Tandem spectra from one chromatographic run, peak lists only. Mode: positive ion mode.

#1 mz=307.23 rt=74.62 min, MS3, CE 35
dominant [> 30 %]: 169.2520 194.8186 205.1382 251.3351 263.0268 265.1726 271.2228 279.1820 289.1341

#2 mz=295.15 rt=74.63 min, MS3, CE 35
dominant [> 30 %]: 277.2069
minor [≤ 5 %]: 171.1743 193.2088 241.2327 259.2798

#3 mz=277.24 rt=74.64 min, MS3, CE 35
dominant [> 30 %]: 146.9796 163.0179 259.3076
intermediate [5–30 %]: 121.0916 123.0054 135.1301 149.0735 173.0871 189.2457 195.0030 207.0800 221.2504 231.2838 241.2645

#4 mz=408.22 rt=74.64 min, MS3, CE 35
dominant [> 30 %]: 365.1603
intermediate [5–30 %]: 254.2380
minor [≤ 5 %]: 180.0452 365.7870

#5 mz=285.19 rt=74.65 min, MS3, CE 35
dominant [> 30 %]: 111.0125 122.9956 211.0611 229.0919
intermediate [5–30 %]: 82.7627 84.8141 95.0221 97.0585 109.3148 136.6815 209.0826 246.9127

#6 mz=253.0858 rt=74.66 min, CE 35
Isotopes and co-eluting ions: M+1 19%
dominant [> 30 %]: 151.0514 235.1774
intermediate [5–30 %]: 151.8698 178.9121 197.0393 217.1034 225.1354 238.0329 239.0399 251.1827
minor [≤ 5 %]: 117.0145 128.9670 169.1202 183.1344

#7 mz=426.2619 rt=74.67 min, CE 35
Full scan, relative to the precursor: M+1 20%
dominant [> 30 %]: 285.2022 408.1304
minor [≤ 5 %]: 365.1906

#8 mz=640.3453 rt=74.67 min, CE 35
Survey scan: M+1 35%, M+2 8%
dominant [> 30 %]: 557.1798 605.3281 622.6778 623.3837
intermediate [5–30 %]: 220.1158 268.1530 286.1413 304.0399 305.0594 337.1357 338.2471 556.3437 587.1074 604.6352

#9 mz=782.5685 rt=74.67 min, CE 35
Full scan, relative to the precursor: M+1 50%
dominant [> 30 %]: 419.4031 519.5215 627.9544 736.0359 738.0693 774.3660
intermediate [5–30 %]: 464.4265 471.3139 476.1077 544.5171 599.6746 706.5792 724.6260 764.7088

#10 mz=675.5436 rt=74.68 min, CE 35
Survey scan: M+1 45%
dominant [> 30 %]: 513.4956 557.4442 657.3997
intermediate [5–30 %]: 302.3247 408.1215 429.2914 559.8102 587.6645 594.9534 598.2886 615.2405 623.4476 661.3803

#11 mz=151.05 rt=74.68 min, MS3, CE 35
dominant [> 30 %]: 61.4015 122.8206 125.0211

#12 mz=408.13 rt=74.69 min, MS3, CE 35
dominant [> 30 %]: 365.0962
intermediate [5–30 %]: 390.2428
minor [≤ 5 %]: 254.5395 285.2559

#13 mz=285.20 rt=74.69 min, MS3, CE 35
dominant [> 30 %]: 82.8639 94.9908 123.0989 211.4314 228.9586
intermediate [5–30 %]: 97.0468 97.8255 99.3857 102.6853 108.9095 110.8416 135.1966 144.7759 210.5356

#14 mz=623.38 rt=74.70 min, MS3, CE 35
dominant [> 30 %]: 557.1425 605.1353
intermediate [5–30 %]: 220.8837 286.2726 287.1914 337.1652 338.2988 538.3372 539.5789
minor [≤ 5 %]: 220.1279 248.0489 473.5684 587.0388

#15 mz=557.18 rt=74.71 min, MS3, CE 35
dominant [> 30 %]: 219.9265 539.5993
intermediate [5–30 %]: 337.3324

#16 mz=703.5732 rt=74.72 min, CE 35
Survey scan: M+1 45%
dominant [> 30 %]: 685.5427
intermediate [5–30 %]: 626.1220 684.7322
minor [≤ 5 %]: 648.7221

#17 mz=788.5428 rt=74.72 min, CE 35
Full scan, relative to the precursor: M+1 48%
dominant [> 30 %]: 603.5458

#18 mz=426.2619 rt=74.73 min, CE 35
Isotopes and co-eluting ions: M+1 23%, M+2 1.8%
dominant [> 30 %]: 285.3327 408.1391
minor [≤ 5 %]: 365.2563

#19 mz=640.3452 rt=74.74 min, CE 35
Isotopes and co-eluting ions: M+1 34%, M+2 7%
dominant [> 30 %]: 557.2458 605.3166 623.1524
intermediate [5–30 %]: 220.0396 268.0804 286.2755 287.1710 304.0577 305.1489 338.2885 556.6049 587.2321 604.6832 622.5308

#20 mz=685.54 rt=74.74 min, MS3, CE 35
dominant [> 30 %]: 278.4575 502.7076 516.3789 626.3618

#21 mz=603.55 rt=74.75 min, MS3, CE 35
dominant [> 30 %]: 263.2705 265.3546 319.3569
intermediate [5–30 %]: 175.5216 191.2526 198.9346 236.1523 245.1608 267.2800 335.2493 340.7316 341.4691 529.6970 547.5963

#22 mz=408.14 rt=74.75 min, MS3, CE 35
dominant [> 30 %]: 365.0887
intermediate [5–30 %]: 390.2090

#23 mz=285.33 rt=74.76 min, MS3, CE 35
dominant [> 30 %]: 229.2422
intermediate [5–30 %]: 82.7752 84.3276 94.9211 109.1590 126.9172 137.1792 142.9811 163.2701 211.0963 246.4746
minor [≤ 5 %]: 81.0921 93.1086 149.3025

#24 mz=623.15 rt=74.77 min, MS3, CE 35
dominant [> 30 %]: 557.1259
intermediate [5–30 %]: 286.0554 337.0878 338.4366 539.3370 587.4438 605.1555
minor [≤ 5 %]: 220.0320 267.2769 268.3345 555.8770

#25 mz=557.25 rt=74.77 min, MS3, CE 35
dominant [> 30 %]: 220.0350 338.4153
intermediate [5–30 %]: 221.1610 337.6174 539.5336

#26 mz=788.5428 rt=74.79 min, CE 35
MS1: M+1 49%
dominant [> 30 %]: 603.5327

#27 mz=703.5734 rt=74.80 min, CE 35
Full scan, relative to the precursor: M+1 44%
dominant [> 30 %]: 686.6574 687.5635
intermediate [5–30 %]: 605.5534 660.5290 685.0370
minor [≤ 5 %]: 324.3491 361.0942 511.6699 525.3798 638.7520 646.1802 677.6680 683.6340 688.6567

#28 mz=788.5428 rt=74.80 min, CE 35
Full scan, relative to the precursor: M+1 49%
dominant [> 30 %]: 603.6852 604.6205
minor [≤ 5 %]: 627.4698

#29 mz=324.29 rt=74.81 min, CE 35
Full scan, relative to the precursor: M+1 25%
dominant [> 30 %]: 268.2312
intermediate [5–30 %]: 212.2071
minor [≤ 5 %]: 198.2271 245.3022

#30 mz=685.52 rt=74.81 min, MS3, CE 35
dominant [> 30 %]: 502.6055 626.4916
minor [≤ 5 %]: 547.5408

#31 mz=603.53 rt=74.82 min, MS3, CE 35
dominant [> 30 %]: 247.1984 255.4061 263.4273 265.3459 479.4906
intermediate [5–30 %]: 175.0065 321.5751 323.7529 341.6071

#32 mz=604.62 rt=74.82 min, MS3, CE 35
dominant [> 30 %]: 413.9539 506.3647

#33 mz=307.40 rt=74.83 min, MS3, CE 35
dominant [> 30 %]: 109.1248 137.1987 153.2058 163.2674 167.0908 177.2233 187.1838 209.0749 223.1104 237.0722 247.2953 263.1827 289.3749
intermediate [5–30 %]: 197.2004

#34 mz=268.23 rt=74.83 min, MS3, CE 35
dominant [> 30 %]: 212.1007
intermediate [5–30 %]: 252.1553
minor [≤ 5 %]: 184.1524

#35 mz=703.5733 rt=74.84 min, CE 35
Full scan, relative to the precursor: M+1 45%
dominant [> 30 %]: 685.5600
intermediate [5–30 %]: 351.2343 520.8337 626.5253
minor [≤ 5 %]: 609.1407 643.0764 648.2557 659.2496 667.4678

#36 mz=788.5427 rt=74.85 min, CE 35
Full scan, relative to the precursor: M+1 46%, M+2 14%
dominant [> 30 %]: 603.5247

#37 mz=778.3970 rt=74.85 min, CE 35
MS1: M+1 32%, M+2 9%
dominant [> 30 %]: 532.3665 742.3241 760.2158
intermediate [5–30 %]: 514.3063 562.3531 580.2582 598.3255 724.2176
minor [≤ 5 %]: 368.1090 454.3605 466.0739 544.4991 616.3397 706.4525

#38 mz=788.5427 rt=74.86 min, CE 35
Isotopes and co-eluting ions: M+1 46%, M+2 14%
dominant [> 30 %]: 603.5297 604.5645
minor [≤ 5 %]: 627.5490 690.4612

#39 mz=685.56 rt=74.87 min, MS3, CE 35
dominant [> 30 %]: 626.5518
intermediate [5–30 %]: 502.6805 516.3589 641.5179 667.6975

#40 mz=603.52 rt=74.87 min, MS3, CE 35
dominant [> 30 %]: 247.0974 265.4462 529.6235
intermediate [5–30 %]: 191.0344 235.2664 245.3259 263.1685 267.1826 300.9750 319.3383 321.5520 341.4961 389.3917 547.3632

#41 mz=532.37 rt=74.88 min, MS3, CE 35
dominant [> 30 %]: 514.3383
intermediate [5–30 %]: 220.1098 313.2462

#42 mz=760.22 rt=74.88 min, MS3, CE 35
dominant [> 30 %]: 514.1543 532.3136 562.3414 724.2828 742.3631
intermediate [5–30 %]: 313.5174 544.4402 580.4762 584.2466
minor [≤ 5 %]: 700.6448

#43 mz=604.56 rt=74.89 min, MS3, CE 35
dominant [> 30 %]: 553.9868

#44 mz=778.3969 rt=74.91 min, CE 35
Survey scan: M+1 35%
dominant [> 30 %]: 532.3481 742.1596 760.2755
intermediate [5–30 %]: 454.1400 514.2222 562.2878 580.3878 598.2547 724.1440
minor [≤ 5 %]: 294.2379 544.4112 592.5198 616.4113

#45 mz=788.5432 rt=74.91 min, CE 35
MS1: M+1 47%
dominant [> 30 %]: 603.4654 604.4868
minor [≤ 5 %]: 605.1855

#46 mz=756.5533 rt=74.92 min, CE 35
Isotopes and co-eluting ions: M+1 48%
dominant [> 30 %]: 255.2193 465.4898 478.4927 564.5631 577.7454 615.3615 689.6744 691.3342 696.3893 720.2765 737.9041 738.6132 744.9262
intermediate [5–30 %]: 718.4700

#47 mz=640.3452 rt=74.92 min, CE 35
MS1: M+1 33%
dominant [> 30 %]: 557.3894 605.1747 623.2505
intermediate [5–30 %]: 220.0557 221.1593 268.0190 286.0443 303.9905 305.1393 556.5089 587.3311
minor [≤ 5 %]: 286.9829 621.9620

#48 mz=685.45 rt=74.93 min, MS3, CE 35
dominant [> 30 %]: 502.5546
intermediate [5–30 %]: 516.6699 626.6467

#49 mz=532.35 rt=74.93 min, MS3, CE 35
dominant [> 30 %]: 514.4205
intermediate [5–30 %]: 220.0401 313.2609

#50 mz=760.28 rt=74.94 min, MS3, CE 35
dominant [> 30 %]: 514.4125 532.2811 562.6461 724.3470 740.6295 742.1821
intermediate [5–30 %]: 454.4971 561.9305 596.0275 664.5076
minor [≤ 5 %]: 477.0964 544.3455 619.6717 706.2690

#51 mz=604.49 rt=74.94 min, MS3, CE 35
dominant [> 30 %]: 177.0031 189.2165 209.0779 245.3591 263.3854 265.2267 319.4770 320.2425 340.2327 529.6123 530.5662 548.6497
intermediate [5–30 %]: 199.3795 446.4416

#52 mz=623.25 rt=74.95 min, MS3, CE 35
dominant [> 30 %]: 557.3409 605.3099
intermediate [5–30 %]: 220.0531 286.0668 337.4819 539.2290 556.5524 587.2842
minor [≤ 5 %]: 220.9926 287.1030 338.3811 341.9641

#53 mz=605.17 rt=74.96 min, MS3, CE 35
dominant [> 30 %]: 219.9532 268.0505 557.0131
intermediate [5–30 %]: 221.0604 269.2276 306.2850 337.7674 446.2522 527.0934 538.3158 539.5474 556.1669 557.7719 587.3526

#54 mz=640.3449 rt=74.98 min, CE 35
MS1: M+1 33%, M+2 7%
dominant [> 30 %]: 556.1933 604.2097 622.1892
intermediate [5–30 %]: 220.0615 267.9776 286.1089 304.0963 337.2450 586.2289
minor [≤ 5 %]: 538.4661

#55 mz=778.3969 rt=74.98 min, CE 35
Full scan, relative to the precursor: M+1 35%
dominant [> 30 %]: 532.2952 742.3604 760.3413
intermediate [5–30 %]: 454.3016 514.3759 562.2528 580.4430 598.0464 724.3382 741.6271
minor [≤ 5 %]: 436.3946 544.3729 719.5660 745.9537

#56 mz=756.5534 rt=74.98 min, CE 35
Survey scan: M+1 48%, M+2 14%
dominant [> 30 %]: 518.2120 615.6981 638.4202 673.4399 720.4733

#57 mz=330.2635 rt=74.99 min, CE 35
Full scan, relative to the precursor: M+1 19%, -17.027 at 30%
dominant [> 30 %]: 295.1125
minor [≤ 5 %]: 277.2581 312.1789

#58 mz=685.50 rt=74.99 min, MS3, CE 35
dominant [> 30 %]: 626.4474
intermediate [5–30 %]: 502.2411 502.8527 654.7154
minor [≤ 5 %]: 264.5159 304.9649

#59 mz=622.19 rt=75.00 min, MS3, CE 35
dominant [> 30 %]: 556.1870 604.0707
intermediate [5–30 %]: 220.0524 286.1223 337.3055 538.3748 586.2452
minor [≤ 5 %]: 268.1153

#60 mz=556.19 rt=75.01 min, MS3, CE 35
dominant [> 30 %]: 220.1082 337.4259
intermediate [5–30 %]: 538.4031

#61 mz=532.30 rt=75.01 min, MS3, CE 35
dominant [> 30 %]: 514.3716
intermediate [5–30 %]: 220.0175 313.3433
minor [≤ 5 %]: 201.9091

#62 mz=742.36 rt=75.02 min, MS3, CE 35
dominant [> 30 %]: 514.6422 532.2709
intermediate [5–30 %]: 313.3757 544.3727 580.2904 723.6642

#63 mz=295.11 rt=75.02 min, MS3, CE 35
dominant [> 30 %]: 277.2581
minor [≤ 5 %]: 179.1395 241.2365 259.1374

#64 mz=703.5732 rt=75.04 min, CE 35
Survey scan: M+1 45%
dominant [> 30 %]: 685.5355
intermediate [5–30 %]: 686.4644
minor [≤ 5 %]: 687.4262

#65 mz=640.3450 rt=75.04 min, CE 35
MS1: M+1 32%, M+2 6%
dominant [> 30 %]: 556.2435 604.2600 622.1918
intermediate [5–30 %]: 220.0166 268.0410 286.0107 304.1359 337.4045 586.1714

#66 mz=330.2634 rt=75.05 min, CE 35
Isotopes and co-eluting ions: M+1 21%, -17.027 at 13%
dominant [> 30 %]: 295.1304
minor [≤ 5 %]: 277.1999 312.1575

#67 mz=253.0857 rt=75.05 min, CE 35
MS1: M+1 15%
dominant [> 30 %]: 150.9925
intermediate [5–30 %]: 155.1752 166.0986 167.1161 174.8781 197.0831 207.0005 209.9840 211.1804 225.1709 235.1251 239.0899 240.8707
minor [≤ 5 %]: 195.2037

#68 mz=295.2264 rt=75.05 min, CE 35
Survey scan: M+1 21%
dominant [> 30 %]: 277.1736
minor [≤ 5 %]: 179.1200 241.2621 259.1969

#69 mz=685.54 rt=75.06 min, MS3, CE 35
dominant [> 30 %]: 502.4320 626.3146
intermediate [5–30 %]: 626.9592

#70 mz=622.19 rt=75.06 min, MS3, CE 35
dominant [> 30 %]: 556.1937 604.3932
intermediate [5–30 %]: 220.1001 249.9635 268.0685 286.0415 478.5558 494.3549 538.3810 586.2807
minor [≤ 5 %]: 337.1841 526.4452 568.2662 579.6664

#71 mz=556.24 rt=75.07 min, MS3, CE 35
dominant [> 30 %]: 220.0683 337.3085
intermediate [5–30 %]: 538.2976

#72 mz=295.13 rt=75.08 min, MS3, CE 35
dominant [> 30 %]: 277.2614
minor [≤ 5 %]: 151.1449 179.1182 241.2845 259.1799

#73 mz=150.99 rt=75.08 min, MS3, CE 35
dominant [> 30 %]: 106.9205 123.0915

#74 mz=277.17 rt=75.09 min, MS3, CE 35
dominant [> 30 %]: 149.1505 207.1523 241.2229 259.1645
intermediate [5–30 %]: 135.1247 163.1088 173.3268 175.0414 179.1269 193.0263 217.1214 221.1945 231.1118 235.1985

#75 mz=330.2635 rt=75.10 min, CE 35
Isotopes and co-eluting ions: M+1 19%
dominant [> 30 %]: 295.1038
minor [≤ 5 %]: 277.3101 312.2968

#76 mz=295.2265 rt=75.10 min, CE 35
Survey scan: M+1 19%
dominant [> 30 %]: 277.1918
minor [≤ 5 %]: 151.1472 179.0960 241.1513 259.1985

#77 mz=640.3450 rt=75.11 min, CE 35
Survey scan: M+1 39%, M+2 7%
dominant [> 30 %]: 556.1714 604.1937 622.2817
intermediate [5–30 %]: 220.0120 268.0510 286.0695 304.1241 337.3307 586.1523

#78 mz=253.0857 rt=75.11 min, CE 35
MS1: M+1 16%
dominant [> 30 %]: 151.0388 235.1683
intermediate [5–30 %]: 129.0066 151.9737 197.0564 238.1754 239.2335
minor [≤ 5 %]: 109.0013 137.1060 155.0247 193.0763 207.1154 211.2525 217.0357

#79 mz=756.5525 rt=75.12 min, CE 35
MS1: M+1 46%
dominant [> 30 %]: 479.4490 500.7580 504.5541 554.5385 594.8729 636.2902 698.4305 718.4713 720.5992 728.6524 737.8658 739.6102
intermediate [5–30 %]: 570.9091 689.5239

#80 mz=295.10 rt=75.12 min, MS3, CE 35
dominant [> 30 %]: 277.3004
minor [≤ 5 %]: 179.0882 259.2938

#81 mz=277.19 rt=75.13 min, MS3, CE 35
dominant [> 30 %]: 149.0824 163.1192 221.2122 241.1985 259.2736
intermediate [5–30 %]: 135.1210 161.1263 175.1140 179.1479 193.1396 207.1858 217.1357 231.1500 235.2663

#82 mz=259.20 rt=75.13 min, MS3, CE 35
dominant [> 30 %]: 241.1674
intermediate [5–30 %]: 137.2232 143.1001 159.0665 160.9457 174.9871 189.0930 203.1165 231.0811
minor [≤ 5 %]: 116.9128 156.8954 171.1326

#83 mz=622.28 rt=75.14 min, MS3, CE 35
dominant [> 30 %]: 556.1661 604.1185
intermediate [5–30 %]: 220.0337 286.0811 337.3045 538.4277 586.1022
minor [≤ 5 %]: 250.0997 267.9576 556.7715 568.3648

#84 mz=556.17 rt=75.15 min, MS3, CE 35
dominant [> 30 %]: 220.1374 337.5051 538.3084
intermediate [5–30 %]: 214.8473 275.7629
minor [≤ 5 %]: 294.0782

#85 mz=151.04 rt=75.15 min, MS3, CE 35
dominant [> 30 %]: 123.0179 132.8088
intermediate [5–30 %]: 106.8628

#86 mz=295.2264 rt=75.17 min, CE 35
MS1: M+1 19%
dominant [> 30 %]: 277.1944
minor [≤ 5 %]: 151.0453 179.0759 241.1915 259.2333

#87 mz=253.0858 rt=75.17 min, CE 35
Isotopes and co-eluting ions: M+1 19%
dominant [> 30 %]: 151.0450 235.2608
intermediate [5–30 %]: 128.9984 152.1519 178.9798 196.9569 211.1963 217.1646 225.0791 226.1920 238.0867
minor [≤ 5 %]: 123.0705 167.0464 198.0661

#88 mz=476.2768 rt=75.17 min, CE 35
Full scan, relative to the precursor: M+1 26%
dominant [> 30 %]: 335.2803 458.2744
intermediate [5–30 %]: 415.1801
minor [≤ 5 %]: 261.2293

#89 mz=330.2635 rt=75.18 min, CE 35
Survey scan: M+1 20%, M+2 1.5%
dominant [> 30 %]: 296.2572
intermediate [5–30 %]: 313.3235
minor [≤ 5 %]: 278.1292 312.3845

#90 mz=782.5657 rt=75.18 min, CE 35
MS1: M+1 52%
dominant [> 30 %]: 335.1567 478.6862 500.2860 505.4434 513.1370 520.3553 526.2312 666.4445 681.9102 701.4633 740.5300 749.5202 764.2015 764.8220

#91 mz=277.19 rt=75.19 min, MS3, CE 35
dominant [> 30 %]: 149.0367 241.2792 259.1917
intermediate [5–30 %]: 135.0363 161.0765 163.1015 175.1153 179.1009 195.1586 207.1162 217.1412 221.1915 231.1657 235.2316

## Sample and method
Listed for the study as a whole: food metagenome, blank sample
Acquired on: LTQ-FT (Thermo Fisher Scientific)
Sample: food: Bread; organism: food metagenome
Project: Untargeted metabolome analysis of foods using LC-MS (1)
